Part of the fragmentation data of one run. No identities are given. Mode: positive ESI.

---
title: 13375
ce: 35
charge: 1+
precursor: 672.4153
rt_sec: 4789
m_z: [221.1052,279.1759,293.1501,331.1808,405.1847,595.8876,598.2436,612.8854,626.4089,629.3232,637.1731,653.4272,654.6326,655.3356]
intensity: [75,36,37,48,40,45,40,70,44,62,71,58,100,96]

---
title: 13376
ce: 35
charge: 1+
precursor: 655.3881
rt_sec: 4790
m_z: [279.2336,384.3734,397.1530,483.4852,491.1949,535.2277,536.0436,540.8925,562.0099,605.0931,609.4410,611.3816,623.4037,636.6549]
intensity: [48,33,36,34,100,25,34,25,29,35,31,31,37,55]

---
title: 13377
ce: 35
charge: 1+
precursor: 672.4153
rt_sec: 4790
m_z: [206.1579,271.2462,293.3235,341.3455,379.6559,383.1091,455.3849,483.2319,587.2963,599.2372,615.7985,629.8994,655.1951,655.9493]
intensity: [24,22,38,30,28,38,22,22,56,41,36,46,100,26]

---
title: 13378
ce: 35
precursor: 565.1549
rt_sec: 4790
m_z: [271.0539,403.1650,433.0508,505.4070,546.4976,547.6522]
intensity: [100,3,41,2,3,2]

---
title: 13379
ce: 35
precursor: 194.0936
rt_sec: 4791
m_z: [116.0882,129.8633,130.9600,132.1214,132.9939,134.0144,144.0569,146.9868,160.9731,161.9944,163.0211,164.9465,177.1194,178.9614]
intensity: [10,7,9,8,41,17,13,36,26,28,91,61,8,100]

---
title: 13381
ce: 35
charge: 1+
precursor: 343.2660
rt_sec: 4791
m_z: [307.2146,325.1879]
intensity: [3,100]

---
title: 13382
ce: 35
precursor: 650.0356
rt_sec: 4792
m_z: [211.0644,271.1107,272.2368,397.0181,451.1208,476.1431,503.4872,515.1201,531.3720,562.4277,574.1237,575.5352,591.4059,631.3514]
intensity: [51,79,40,39,31,58,36,28,59,29,31,33,33,100]

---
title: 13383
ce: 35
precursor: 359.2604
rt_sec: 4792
m_z: [163.1847,191.2253,229.2395,235.1943,245.0014,259.1923,285.1313,299.3566,313.0901,323.3418,328.1656,341.3515,344.3000]
intensity: [5,3,4,2,3,3,3,4,9,13,2,100,2]

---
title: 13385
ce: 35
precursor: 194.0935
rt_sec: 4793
m_z: [115.9817,130.0932,130.9807,132.9966,134.0596,143.9635,146.9543,151.0839,160.9948,162.0122,163.0142,165.0128,177.1508,178.9993]
intensity: [13,7,10,38,18,14,37,6,24,26,89,62,8,100]

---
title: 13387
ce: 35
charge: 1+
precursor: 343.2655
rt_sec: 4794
m_z: [307.2151,325.2497]
intensity: [5,100]

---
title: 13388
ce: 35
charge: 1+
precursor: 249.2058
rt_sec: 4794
m_z: [100.9724,114.9769,116.9719,132.8622,172.9111,174.9595,193.0585,207.0232,220.8207,231.0147]
intensity: [5,26,15,3,100,9,3,3,2,12]

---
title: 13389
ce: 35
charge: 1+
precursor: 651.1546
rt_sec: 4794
m_z: [271.0201,272.0923,404.1569,434.0006,476.2016,508.4114,519.2420,520.1235,565.5820,566.2217,591.2655,592.6466,633.5253,634.6600]
intensity: [100,97,11,8,6,3,40,87,6,4,8,3,13,6]

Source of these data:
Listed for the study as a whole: Petroselinum crispum, blank sample
Mass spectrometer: LTQ-FT (Thermo Fisher Scientific)
Sample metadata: cultivar: Paramount; organism: Petroselinum crispum; tissue: shoot; treatment: greenhouse grown
Project: LC-MS analysis of parsley
Accession: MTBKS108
